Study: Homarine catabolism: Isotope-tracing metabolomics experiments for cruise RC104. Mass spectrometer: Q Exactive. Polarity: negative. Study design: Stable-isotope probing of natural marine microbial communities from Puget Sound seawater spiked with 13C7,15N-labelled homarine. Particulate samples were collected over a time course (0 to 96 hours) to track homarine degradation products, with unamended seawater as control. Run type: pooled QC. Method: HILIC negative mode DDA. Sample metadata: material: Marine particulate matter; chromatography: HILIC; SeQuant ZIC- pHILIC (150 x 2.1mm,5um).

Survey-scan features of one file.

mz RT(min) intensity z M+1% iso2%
158.0460 24.59 5.1e4 - - -
185.0460 24.59 4.9e4 - - -
181.0610 24.59 4.3e4 - - -
163.0696 24.59 3.9e4 - - -
98.0427 24.62 7.6e4 - - -
284.9048 24.62 7.4e4 - - -
292.9052 24.62 6.4e4 - - -
357.8831 24.62 4.0e4 - - -
121.0282 24.63 6.5e4 - - -
143.1066 24.63 6.4e4 - - -
85.9983 24.63 5.4e4 - - -
70.0285 24.63 4.3e4 - - -
139.0331 24.63 4.3e4 - - -
112.9843 24.63 4.1e4 - - -
270.9166 24.65 7.0e4 - - -
500.8149 24.65 4.1e4 - - -
87.0268 24.66 8.2e4 - - -
117.0445 24.66 7.2e4 - - -
251.4208 24.66 6.5e4 - - -
113.0231 24.66 4.9e4 - - -
124.0221 24.66 4.1e4 - - -
259.9192 24.69 5.3e4 - - -
191.0930 24.69 4.8e4 - - -
93.0193 24.69 4.8e4 - - -
192.0518 24.69 4.7e4 - - -
115.9715 24.69 4.5e4 - - -
61.0361 24.70 9.6e4 - - -
390.8691 24.70 9.1e4 - - -
165.0772 24.70 8.1e4 - - -
220.0834 24.70 7.8e4 - - -
288.9197 24.70 5.6e4 - - -
313.9023 24.71 7.2e4 - - -
78.0210 24.71 4.2e4 - - -
160.0618 24.73 8.4e4 - - -
84.0441 24.73 8.0e4 - - -
101.9819 24.73 7.3e4 - - -
287.9229 24.73 5.6e4 - - -
153.0489 24.73 5.4e4 - - -
131.0450 24.74 9.3e4 - - -
77.0132 24.74 7.6e4 - - -
295.9223 24.74 7.5e4 - - -
124.9980 24.74 6.6e4 - - -
74.0190 24.74 5.6e4 - - -
208.0721 24.74 5.6e4 - - -
129.0545 24.76 7.5e4 - - -
89.0343 24.76 6.9e4 - - -
184.0719 24.77 8.1e4 - - -
109.0224 24.77 7.0e4 - - -
206.0564 24.79 7.7e4 - - -
235.0832 24.79 7.1e4 - - -
155.0564 24.79 6.9e4 - - -
114.0548 24.79 6.3e4 - - -
199.0618 24.79 6.1e4 - - -
181.0358 24.79 5.1e4 - - -
151.9566 24.81 7.7e4 - - -
186.0776 24.81 5.2e4 - - -
284.4069 24.84 9.6e4 - - -
164.0819 24.84 8.3e4 - - -
125.0708 24.84 7.9e4 - - -
90.9901 24.84 6.7e4 - - -
200.0570 24.84 6.5e4 - - -
179.0453 24.84 5.8e4 - - -
197.0674 24.86 6.4e4 - - -
147.0553 24.86 6.3e4 - - -
674.7947 24.86 5.8e4 - - -
288.8866 24.86 5.1e4 - - -
97.0111 24.91 7.7e4 - - -
126.0661 24.91 7.1e4 - - -
